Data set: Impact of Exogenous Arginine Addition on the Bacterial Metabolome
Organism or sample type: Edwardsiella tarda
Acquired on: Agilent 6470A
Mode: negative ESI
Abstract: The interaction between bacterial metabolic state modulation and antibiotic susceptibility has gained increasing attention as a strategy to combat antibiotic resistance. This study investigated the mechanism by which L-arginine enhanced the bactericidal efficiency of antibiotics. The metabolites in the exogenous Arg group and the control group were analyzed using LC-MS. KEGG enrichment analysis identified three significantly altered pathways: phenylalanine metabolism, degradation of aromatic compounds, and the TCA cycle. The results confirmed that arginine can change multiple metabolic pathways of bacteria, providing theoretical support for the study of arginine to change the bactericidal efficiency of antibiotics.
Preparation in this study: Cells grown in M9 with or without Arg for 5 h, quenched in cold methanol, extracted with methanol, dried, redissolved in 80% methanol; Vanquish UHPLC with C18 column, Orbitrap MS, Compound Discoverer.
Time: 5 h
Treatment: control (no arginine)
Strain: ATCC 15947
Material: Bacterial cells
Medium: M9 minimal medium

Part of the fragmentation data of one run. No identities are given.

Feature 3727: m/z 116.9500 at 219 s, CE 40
# M/Z | Int.
99.9246 | 100
100.9248 | 7
116.9513 | 7

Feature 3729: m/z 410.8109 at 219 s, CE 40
# M/Z | Int.
92.9188 | 34
106.0920 | 24
136.9085 | 35
171.1827 | 23
208.8416 | 26
219.1434 | 100
219.1691 | 65
353.9637 | 24

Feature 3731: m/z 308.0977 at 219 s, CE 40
# M/Z | Int.
87.0074 | 30
87.9240 | 47
103.9190 | 79
114.9801 | 11
161.8676 | 11
163.8875 | 10
173.8701 | 14
175.8492 | 18
177.8654 | 17
181.8968 | 24
183.9119 | 31
189.8644 | 11
193.8591 | 37
195.8754 | 17
217.8597 | 26
223.8723 | 10
239.9026 | 19
243.8792 | 71
249.8116 | 27
257.9138 | 17
261.8900 | 100
262.8910 | 15
263.8661 | 17

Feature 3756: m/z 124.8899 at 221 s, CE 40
# M/Z | Int.
55.0291 | 25
69.0334 | 18
97.0277 | 34
124.8913 | 100

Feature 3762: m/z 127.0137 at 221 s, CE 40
# M/Z | Int.
55.0176 | 5
71.0125 | 5
85.0281 | 4
86.0234 | 12
99.0077 | 6
100.0390 | 6
127.0135 | 100

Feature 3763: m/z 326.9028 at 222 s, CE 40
# M/Z | Int.
80.9811 | 13
102.9476 | 74
120.9381 | 16
127.9783 | 13
146.9375 | 58
190.9280 | 29
219.2034 | 100
270.7814 | 13
280.8572 | 16
316.2549 | 15

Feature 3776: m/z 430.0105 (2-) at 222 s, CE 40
# M/Z | Int.
71.1584 | 20
75.1601 | 18
78.9577 | 100
131.6644 | 20
140.4706 | 18
221.4479 | 62
221.4745 | 40
237.7458 | 22
246.8609 | 22
312.1944 | 18
328.1219 | 21
341.9804 | 18
493.5406 | 21
710.7448 | 22

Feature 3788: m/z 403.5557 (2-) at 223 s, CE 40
# M/Z | Int.
58.5467 | 14
65.1956 | 15
78.9577 | 82
119.7886 | 15
134.0456 | 24
137.2282 | 13
145.5253 | 16
152.9947 | 19
201.9374 | 14
220.2811 | 28
220.3072 | 71
267.2334 | 100
309.6995 | 14
318.6913 | 15
356.4618 | 16

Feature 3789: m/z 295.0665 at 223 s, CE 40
# M/Z | Int.
158.9774 | 28
250.8392 | 22
282.8304 | 100

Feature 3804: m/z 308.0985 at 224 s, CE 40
# M/Z | Int.
87.0079 | 43
87.9243 | 51
103.9190 | 100
173.8703 | 26
175.8499 | 30
177.8644 | 20
181.8963 | 25
183.9132 | 55
193.8610 | 43
195.8766 | 21
217.8598 | 26
224.7610 | 18
239.9021 | 19
243.8802 | 84
249.8118 | 31
261.8912 | 96
263.8665 | 28
284.0334 | 18

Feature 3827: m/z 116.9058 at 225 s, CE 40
# M/Z | Int.
99.9246 | 100
100.9247 | 5
116.9022 | 7

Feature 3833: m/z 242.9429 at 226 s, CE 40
# M/Z | Int.
50.9236 | 5
116.9271 | 5
118.9652 | 13
146.9601 | 77
174.9553 | 100
224.7569 | 8

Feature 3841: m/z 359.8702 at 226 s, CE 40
# M/Z | Int.
50.9418 | 50
110.0347 | 64
120.0466 | 57
157.0120 | 56
224.7518 | 100
241.9471 | 57
291.8828 | 54
329.4087 | 58

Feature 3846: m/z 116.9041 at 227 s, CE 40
# M/Z | Int.
99.9246 | 100
100.9248 | 6
116.9045 | 7

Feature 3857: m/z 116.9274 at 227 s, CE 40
# M/Z | Int.
99.9246 | 17
100.9251 | 1
116.9277 | 100

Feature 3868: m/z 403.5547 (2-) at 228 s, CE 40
# M/Z | Int.
78.9580 | 100
96.3433 | 19
118.9614 | 17
130.0354 | 17
134.0467 | 15
152.9957 | 21
169.7259 | 15
189.4461 | 17
221.5507 | 55
267.2320 | 87
341.1002 | 17
419.7103 | 17
432.4946 | 16
767.6688 | 18

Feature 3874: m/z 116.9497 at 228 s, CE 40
# M/Z | Int.
99.9246 | 100
100.9249 | 7
116.9485 | 8

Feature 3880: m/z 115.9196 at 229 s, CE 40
# M/Z | Int.
99.9246 | 61
115.9197 | 100

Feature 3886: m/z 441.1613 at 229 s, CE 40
# M/Z | Int.
52.1827 | 34
64.5558 | 44
70.6646 | 38
92.2524 | 46
154.8299 | 37
187.2072 | 37
190.3882 | 38
221.7259 | 58
221.7515 | 100

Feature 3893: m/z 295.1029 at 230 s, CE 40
# M/Z | Int.
158.9774 | 57
177.9023 | 30
234.2954 | 24
250.8427 | 32
264.8210 | 26
282.8308 | 100

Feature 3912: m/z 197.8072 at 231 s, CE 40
# M/Z | Int.
87.9239 | 5
103.9190 | 39
108.9138 | 3
122.8929 | 23
123.9009 | 10
135.9008 | 2
141.9115 | 11
141.9493 | 2
142.9455 | 3
160.8411 | 38
162.8381 | 100
169.9068 | 6
197.8073 | 85

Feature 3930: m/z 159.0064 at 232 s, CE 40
# M/Z | Int.
59.0128 | 3
68.9944 | 2
70.9977 | 8
75.0079 | 2
86.9927 | 16
97.0648 | 2
99.0078 | 2
99.9245 | 4
102.9875 | 34
114.9876 | 9
116.9276 | 2
122.8931 | 2
127.8691 | 7
130.9825 | 100
131.9839 | 7
141.8674 | 5

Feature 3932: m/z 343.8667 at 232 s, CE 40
# M/Z | Int.
103.9193 | 37
181.8974 | 46
192.9455 | 36
220.0775 | 100
220.1020 | 82

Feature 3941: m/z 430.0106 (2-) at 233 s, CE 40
# M/Z | Int.
61.2603 | 17
61.2934 | 16
78.9579 | 91
96.7108 | 20
127.4332 | 20
131.9279 | 18
153.4629 | 18
186.2236 | 18
221.1112 | 100
408.2207 | 19
514.6527 | 20

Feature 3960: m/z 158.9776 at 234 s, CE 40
# M/Z | Int.
59.0127 | 2
68.9943 | 3
70.9975 | 8
75.0077 | 3
86.9926 | 14
87.9240 | 2
87.9939 | 2
97.0646 | 5
99.0079 | 3
99.9247 | 4
102.9876 | 37
114.9878 | 10
127.8689 | 9
130.9824 | 100
131.9836 | 7
141.8672 | 5
158.9774 | 5

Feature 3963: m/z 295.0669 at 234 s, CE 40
# M/Z | Int.
92.8793 | 16
130.9829 | 19
158.9774 | 18
220.2518 | 100
250.8405 | 33
282.8304 | 57

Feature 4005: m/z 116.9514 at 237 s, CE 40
# M/Z | Int.
99.9246 | 100
100.9248 | 7
116.9524 | 7

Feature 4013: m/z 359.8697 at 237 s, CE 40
# M/Z | Int.
50.4710 | 58
57.9195 | 61
72.6260 | 52
120.4090 | 53
121.3594 | 59
219.4011 | 60
224.7432 | 62
291.8831 | 100

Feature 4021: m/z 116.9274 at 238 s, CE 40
# M/Z | Int.
99.9246 | 17
100.9246 | 1
116.9277 | 100

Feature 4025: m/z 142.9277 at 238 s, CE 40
# M/Z | Int.
58.9667 | 13
75.0074 | 100
99.9245 | 26
113.9255 | 32
128.0104 | 22

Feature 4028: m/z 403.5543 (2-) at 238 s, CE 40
# M/Z | Int.
58.4003 | 18
78.9580 | 63
89.3247 | 16
108.6539 | 15
134.0457 | 19
182.7160 | 15
218.6037 | 49
218.6306 | 100
267.2312 | 90
784.8775 | 22

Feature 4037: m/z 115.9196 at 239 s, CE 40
# M/Z | Int.
99.9246 | 58
115.9197 | 100

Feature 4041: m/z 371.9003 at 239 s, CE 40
# M/Z | Int.
74.1039 | 22
87.9242 | 33
103.9191 | 44
200.7939 | 26
235.9258 | 100
347.2894 | 25

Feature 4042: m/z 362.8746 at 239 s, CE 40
# M/Z | Int.
99.9247 | 66
116.9276 | 30
158.9376 | 24
200.8330 | 17
202.9283 | 39
210.2287 | 17
220.2365 | 100
227.2030 | 35
300.8734 | 19
344.8648 | 29

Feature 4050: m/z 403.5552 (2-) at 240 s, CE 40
# M/Z | Int.
56.9534 | 18
61.9866 | 14
62.9307 | 14
78.9579 | 100
82.6035 | 16
114.5084 | 15
134.0461 | 27
221.4981 | 47
221.5242 | 32
261.8904 | 18
267.2334 | 62
403.5560 | 22

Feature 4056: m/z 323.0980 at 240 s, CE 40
# M/Z | Int.
65.0462 | 48
146.9609 | 54
160.8423 | 58
174.9549 | 80
222.7588 | 100
304.9790 | 49

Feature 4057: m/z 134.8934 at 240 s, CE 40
# M/Z | Int.
72.9923 | 1
75.0075 | 4
87.0076 | 1
99.9245 | 4
134.8935 | 100

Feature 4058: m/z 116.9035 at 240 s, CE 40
# M/Z | Int.
99.9246 | 100
100.9249 | 5
116.9015 | 6

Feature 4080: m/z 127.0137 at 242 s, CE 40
# M/Z | Int.
55.0176 | 4
71.0126 | 5
83.0485 | 4
86.0234 | 8
99.0070 | 4
100.0393 | 9
127.0136 | 100

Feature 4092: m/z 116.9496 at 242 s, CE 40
# M/Z | Int.
99.9246 | 100
100.9249 | 7
